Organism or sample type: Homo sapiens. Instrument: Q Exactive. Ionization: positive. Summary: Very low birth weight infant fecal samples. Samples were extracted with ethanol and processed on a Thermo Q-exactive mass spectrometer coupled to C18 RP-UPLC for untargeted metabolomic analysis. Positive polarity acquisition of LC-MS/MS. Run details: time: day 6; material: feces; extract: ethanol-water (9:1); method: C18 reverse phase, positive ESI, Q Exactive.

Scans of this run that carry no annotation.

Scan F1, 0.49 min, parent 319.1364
{"masses": [85.0286, 97.0284, 99.0440, 109.0285, 125.0233, 127.0390, 141.0547, 145.0495, 157.0497, 188.0544, 319.1363], "heights": [10, 3, 2, 18, 5, 3, 34, 3, 13, 17, 100]}

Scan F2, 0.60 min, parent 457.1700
{"masses": [74.0966, 140.0683, 141.0719, 383.1364, 457.1707], "heights": [4, 63, 3, 3, 100]}

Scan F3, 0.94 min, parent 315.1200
{"masses": [105.0336, 149.0599, 150.0633], "heights": [16, 100, 11]}

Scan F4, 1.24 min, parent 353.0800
{"masses": [87.0442, 140.0686, 207.0326, 225.0438, 236.0593, 254.0694, 280.0493, 298.0595, 353.0846], "heights": [3, 4, 19, 11, 76, 34, 10, 20, 100]}

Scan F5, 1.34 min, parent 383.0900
{"masses": [89.0598, 140.0683, 185.0421, 221.0423, 225.1092, 229.0385, 272.7946, 383.0901], "heights": [6, 58, 100, 55, 39, 24, 6, 97]}

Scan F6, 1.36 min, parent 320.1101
{"masses": [95.0492, 188.0566, 303.1409, 320.1103], "heights": [1, 1, 20, 100]}

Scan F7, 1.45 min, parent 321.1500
{"masses": [303.1412, 304.1449, 321.1526], "heights": [100, 16, 73]}

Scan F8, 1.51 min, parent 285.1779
{"masses": [89.0599, 90.0632, 91.0638, 133.0860, 134.0894, 178.1157], "heights": [100, 45, 5, 33, 28, 7]}

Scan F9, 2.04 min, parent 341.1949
{"masses": [70.0655, 71.0496, 81.0701, 83.0494, 85.0651, 87.0443, 89.0599, 93.0700, 95.0493, 95.0855, 97.0648, 99.0442, 101.0599, 107.0856, 109.0650, 111.0808, 114.0662, 116.0708, 121.0645, 123.0804, 125.0597, 125.0961, 131.0856, 135.0804, 137.0601, 139.0757, 145.1013, 149.0965, 151.0760, 153.0915, 165.0912, 181.0857, 235.0903, 305.1381, 323.1913, 341.1943], "heights": [7, 4, 3, 5, 4, 9, 4, 4, 8, 4, 4, 10, 3, 7, 7, 6, 3, 8, 4, 9, 3, 6, 3, 6, 6, 4, 3, 4, 5, 7, 6, 4, 4, 3, 8, 100]}

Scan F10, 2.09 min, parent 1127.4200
{"masses": [181.0499, 249.1122, 575.2109, 576.2137], "heights": [13, 5, 100, 21]}

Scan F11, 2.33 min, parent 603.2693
{"masses": [227.0591, 245.0697, 246.0730, 263.0801, 264.0837, 415.1642, 416.1674], "heights": [18, 96, 8, 47, 4, 100, 21]}

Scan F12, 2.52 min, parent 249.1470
{"masses": [69.0338, 69.0702, 71.0495, 79.0545, 81.0700, 83.0493, 93.0701, 95.0494, 95.0856, 97.0647, 99.0440, 105.0700, 107.0858, 109.0650, 109.1012, 119.0855, 121.0650, 121.1014, 123.0805, 124.0866, 131.0854, 133.1012, 135.0804, 143.0855, 145.1012, 147.0805, 147.1167, 149.0958, 161.0962, 163.1117, 171.1166, 173.0962, 189.1274, 191.1067, 231.1381, 249.1463], "heights": [4, 4, 4, 4, 6, 5, 7, 6, 7, 4, 12, 6, 7, 8, 6, 7, 5, 8, 8, 5, 7, 7, 7, 4, 11, 4, 5, 5, 10, 7, 7, 7, 7, 13, 10, 100]}

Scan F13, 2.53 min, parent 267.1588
{"masses": [71.0495, 73.0286, 81.0701, 89.0598, 93.0699, 95.0492, 95.0856, 97.0648, 99.0441, 101.0598, 107.0856, 109.0649, 109.1012, 111.0804, 119.0856, 121.0649, 121.1012, 123.0806, 125.0597, 125.0963, 135.0808, 145.1013, 149.0963, 151.0757, 161.0964, 163.1121, 189.1278, 191.1067, 207.1386, 209.1176, 231.1021, 231.1379, 245.0470, 249.1118, 249.1487, 267.1572], "heights": [31, 24, 35, 27, 26, 31, 33, 24, 100, 25, 30, 36, 21, 24, 29, 29, 35, 42, 24, 27, 22, 27, 24, 45, 21, 27, 31, 39, 21, 46, 30, 44, 45, 29, 63, 97]}

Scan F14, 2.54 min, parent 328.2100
{"masses": [59.0496, 71.0495, 81.0701, 85.0650, 89.0598, 93.0700, 95.0492, 95.0856, 97.0648, 99.0441, 99.0805, 105.0699, 107.0856, 109.0648, 109.1013, 121.1012, 123.0805, 125.0599, 125.0962, 127.0754, 127.1118, 133.1013, 135.0804, 137.0961, 141.0912, 149.0962, 153.0912, 155.1068, 183.1018, 189.1275, 193.1587, 211.1691, 275.2003, 293.1745, 293.2106, 328.2133], "heights": [61, 67, 45, 47, 67, 50, 36, 70, 38, 100, 37, 34, 93, 55, 40, 34, 79, 35, 85, 39, 81, 35, 36, 36, 32, 43, 41, 85, 78, 56, 38, 41, 58, 38, 48, 35]}

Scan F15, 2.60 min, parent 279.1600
{"masses": [71.0495, 81.0702, 85.0649, 93.0700, 95.0493, 95.0856, 99.0441, 99.0807, 105.0700, 107.0856, 109.0649, 109.1013, 111.0806, 119.0855, 121.1013, 123.0803, 125.0962, 127.1119, 133.1013, 135.0805, 145.1013, 147.1169, 149.0234, 149.0964, 151.1119, 155.1068, 159.1172, 163.1116, 173.1174, 175.1121, 219.1382, 243.1389, 261.1490, 261.1815, 262.1454, 279.1565], "heights": [16, 18, 10, 13, 9, 16, 13, 8, 13, 14, 39, 16, 14, 10, 10, 12, 21, 18, 15, 14, 9, 9, 14, 11, 10, 18, 9, 12, 9, 14, 12, 9, 25, 9, 10, 100]}

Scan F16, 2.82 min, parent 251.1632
{"masses": [55.0548, 59.0497, 67.0547, 81.0701, 83.0858, 85.0650, 93.0700, 95.0493, 95.0856, 99.0441, 99.0805, 104.1072, 107.0856, 109.0285, 109.0649, 109.1010, 119.0854, 121.0650, 121.1013, 123.0805, 125.0597, 125.0960, 133.1012, 135.1165, 145.1014, 147.1168, 159.1171, 173.1328, 175.1118, 187.1480, 191.1061, 191.1427, 215.1433, 233.1189, 233.1532, 251.1619], "heights": [4, 5, 4, 9, 4, 5, 8, 4, 9, 7, 4, 9, 7, 4, 5, 3, 4, 4, 4, 6, 4, 4, 6, 3, 5, 4, 4, 4, 4, 4, 4, 4, 4, 3, 9, 100]}

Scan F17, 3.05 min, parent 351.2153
{"masses": [55.0548, 67.0546, 71.0495, 81.0701, 83.0857, 85.0650, 93.0701, 95.0856, 99.0441, 99.0806, 101.0599, 105.0698, 107.0855, 109.0648, 109.1014, 111.0806, 113.0598, 119.0856, 121.1011, 123.0806, 125.0962, 133.1011, 135.0805, 141.0907, 145.1014, 147.1167, 149.0599, 149.0963, 153.0908, 159.1166, 165.0909, 175.0962, 195.1018, 315.1844, 333.2043, 351.2134], "heights": [4, 5, 4, 8, 6, 6, 8, 11, 9, 5, 4, 4, 7, 5, 5, 6, 6, 6, 6, 7, 9, 6, 5, 4, 5, 6, 9, 6, 4, 4, 4, 4, 4, 4, 7, 100]}

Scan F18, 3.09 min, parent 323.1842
{"masses": [71.0495, 71.0858, 81.0701, 83.0494, 85.0648, 87.0442, 93.0700, 95.0493, 95.0857, 97.0649, 99.0441, 99.0807, 107.0855, 109.0649, 111.0804, 119.0855, 121.1013, 123.0807, 125.0600, 125.0964, 127.1119, 133.1009, 135.0805, 137.0960, 149.0961, 153.0912, 161.0961, 165.0911, 219.1380, 221.1174, 277.1807, 287.1634, 289.1431, 305.1738, 305.2106, 323.1827], "heights": [9, 7, 11, 9, 7, 9, 11, 9, 14, 11, 9, 11, 13, 12, 7, 8, 7, 11, 7, 11, 9, 8, 18, 7, 7, 15, 7, 8, 9, 9, 7, 15, 6, 19, 9, 100]}

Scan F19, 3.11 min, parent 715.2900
{"masses": [95.0857, 99.0439, 125.0963, 177.0554, 297.1229, 298.1266, 299.1391, 583.2552, 584.2610], "heights": [4, 7, 10, 6, 100, 11, 9, 49, 18]}

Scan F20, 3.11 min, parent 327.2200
{"masses": [89.0598, 99.0441, 105.0335, 125.0962, 143.0704, 149.0599, 150.0632, 291.1947], "heights": [4, 20, 6, 4, 28, 100, 14, 6]}

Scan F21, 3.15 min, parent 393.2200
{"masses": [67.0546, 71.0495, 71.0859, 81.0701, 83.0857, 93.0700, 95.0494, 95.0856, 97.1013, 99.0441, 99.0805, 107.0856, 109.0650, 109.1013, 111.0805, 121.1012, 123.0805, 125.0962, 127.0754, 127.1119, 133.1012, 135.0807, 137.0963, 139.1118, 141.0911, 149.0235, 149.0963, 150.0269, 151.1118, 153.0915, 155.1069, 163.1122, 173.1174, 189.1121, 233.1151, 393.2242], "heights": [22, 22, 23, 29, 19, 27, 18, 55, 18, 38, 22, 36, 25, 30, 18, 24, 32, 58, 22, 21, 22, 18, 21, 20, 18, 58, 21, 36, 17, 25, 25, 17, 20, 47, 58, 100]}

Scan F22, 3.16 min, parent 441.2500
{"masses": [59.0496, 71.0495, 81.0701, 83.0492, 85.0650, 89.0599, 93.0700, 95.0492, 95.0856, 97.0650, 97.1013, 99.0442, 101.0598, 107.0856, 109.0650, 109.1012, 111.0805, 119.0857, 121.1015, 123.0804, 125.0962, 127.0756, 127.1117, 133.1013, 135.0803, 137.0962, 143.1067, 145.1016, 149.0963, 153.0914, 155.1066, 163.1118, 165.0907, 167.1069, 209.1170, 441.2451], "heights": [17, 12, 14, 11, 9, 9, 14, 13, 21, 10, 10, 21, 16, 19, 13, 14, 12, 12, 10, 17, 21, 11, 16, 12, 12, 9, 9, 9, 11, 13, 11, 11, 13, 9, 12, 100]}

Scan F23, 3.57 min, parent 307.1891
{"masses": [55.0548, 57.0704, 67.0546, 71.0859, 73.0652, 81.0701, 83.0858, 85.0649, 93.0699, 95.0492, 95.0856, 97.1014, 99.0806, 105.0700, 107.0857, 109.0648, 109.1013, 111.0806, 119.0855, 121.1010, 123.0804, 125.0963, 127.1119, 135.0805, 137.0963, 145.1015, 149.0958, 151.0751, 179.1070, 191.1065, 243.1738, 261.1853, 271.1689, 289.1797, 290.1816, 307.1878], "heights": [8, 14, 13, 15, 14, 16, 8, 8, 10, 8, 20, 11, 11, 9, 12, 8, 13, 8, 9, 7, 14, 12, 9, 10, 10, 8, 7, 9, 10, 7, 12, 12, 10, 50, 10, 100]}

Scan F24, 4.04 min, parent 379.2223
{"masses": [175.0157, 176.0191, 193.0261, 249.0887, 305.1507, 323.1618], "heights": [100, 6, 28, 30, 9, 6]}

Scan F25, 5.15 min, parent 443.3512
{"masses": [55.0547, 57.0704, 67.0546, 69.0703, 71.0859, 73.0287, 81.0702, 83.0858, 85.1014, 89.0600, 93.0700, 95.0856, 97.0650, 97.1013, 105.0699, 107.0855, 109.1014, 119.0854, 121.1014, 123.1171, 125.0597, 133.1013, 135.1171, 143.0704, 147.1169, 149.1321, 161.0961, 173.0963, 175.1120, 191.1067, 285.1841, 407.3314, 424.3286, 425.3429, 426.3445, 443.3454], "heights": [25, 60, 26, 84, 39, 25, 72, 65, 27, 27, 35, 93, 27, 47, 23, 51, 77, 35, 47, 43, 41, 56, 41, 25, 31, 22, 24, 38, 25, 34, 35, 23, 40, 73, 25, 100]}

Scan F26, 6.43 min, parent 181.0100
{"masses": [98.9613, 116.9720, 125.9724, 138.1024, 139.0980, 139.9880, 140.0819, 140.9960, 141.0659, 164.0821], "heights": [9, 99, 5, 6, 4, 100, 7, 18, 4, 8]}

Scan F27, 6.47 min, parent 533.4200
{"masses": [64.9779, 69.9663, 138.9391, 162.9982, 176.9915, 178.1285, 231.0410, 249.1462, 250.1507, 377.2716, 533.4174], "heights": [8, 5, 5, 6, 6, 5, 6, 100, 11, 6, 37]}

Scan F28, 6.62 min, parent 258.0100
{"masses": [80.9480, 87.9771, 90.9768, 104.0084, 105.0039, 147.0142, 148.0094, 190.0198], "heights": [9, 100, 8, 67, 10, 14, 7, 23]}

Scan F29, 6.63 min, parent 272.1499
{"masses": [124.0868, 135.0028, 148.0871, 149.0711, 162.9980, 230.1402, 231.1240, 231.1441, 232.0694, 232.1263, 272.1503], "heights": [6, 4, 5, 5, 8, 46, 23, 5, 22, 2, 100]}

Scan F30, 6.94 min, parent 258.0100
{"masses": [80.9481, 87.9771, 90.9768, 104.0083, 105.0037, 147.0143, 148.0093, 190.0201], "heights": [18, 100, 14, 76, 12, 20, 5, 26]}

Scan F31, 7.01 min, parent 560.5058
{"masses": [59.0496, 90.9766, 137.0379, 162.9978, 187.0792, 249.1465, 560.5042], "heights": [2, 3, 2, 2, 2, 25, 100]}

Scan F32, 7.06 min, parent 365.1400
{"masses": [63.0917, 64.9779, 66.9215, 73.0288, 90.9767, 91.9802, 93.1029, 109.9845, 158.9643, 161.0187, 166.0136, 226.9527, 237.7505, 243.0980, 257.8264, 325.1990, 365.1362], "heights": [1, 2, 1, 2, 23, 2, 1, 1, 8, 2, 1, 1, 1, 2, 2, 2, 100]}

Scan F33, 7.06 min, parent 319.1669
{"masses": [58.0056, 64.9778, 80.9483, 82.9450, 87.9772, 89.0236, 90.9770, 108.9698, 184.8884, 319.1666], "heights": [1, 2, 4, 13, 2, 2, 3, 2, 7, 100]}

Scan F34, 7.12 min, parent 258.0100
{"masses": [80.9481, 87.9771, 90.9767, 104.0084, 105.0038, 147.0141, 148.0097, 155.9644, 190.0200], "heights": [16, 100, 10, 70, 13, 18, 5, 5, 23]}

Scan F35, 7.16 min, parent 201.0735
{"masses": [90.9767, 128.1435, 160.0869, 161.0691, 184.0456, 201.0734], "heights": [100, 6, 4, 5, 4, 63]}

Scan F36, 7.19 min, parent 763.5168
{"masses": [59.0609, 60.0449, 101.0711], "heights": [34, 10, 100]}

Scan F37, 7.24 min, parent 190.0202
{"masses": [62.9823, 84.0446, 87.9771, 104.0084, 105.0037, 107.0605, 121.9653, 125.0712, 148.0869, 149.0708, 149.0829, 149.1071, 150.1029, 172.0871, 173.0822], "heights": [5, 5, 72, 100, 30, 15, 8, 12, 13, 6, 10, 5, 4, 11, 8]}

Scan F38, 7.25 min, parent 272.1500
{"masses": [90.9767, 124.0869, 135.0028, 148.0871, 149.0708, 162.9981, 230.1404, 231.1239, 231.1438, 232.0694, 272.1503], "heights": [3, 4, 5, 4, 4, 10, 43, 22, 4, 15, 100]}

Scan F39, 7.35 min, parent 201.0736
{"masses": [90.9768, 128.1434, 184.0455, 201.0735], "heights": [100, 5, 5, 59]}

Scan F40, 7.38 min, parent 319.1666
{"masses": [60.0704, 64.9778, 80.9479, 82.9453, 87.9771, 89.0234, 90.9767, 140.9732, 182.8943, 184.8889, 248.2961, 319.1666], "heights": [1, 2, 2, 16, 1, 2, 5, 1, 2, 11, 1, 100]}
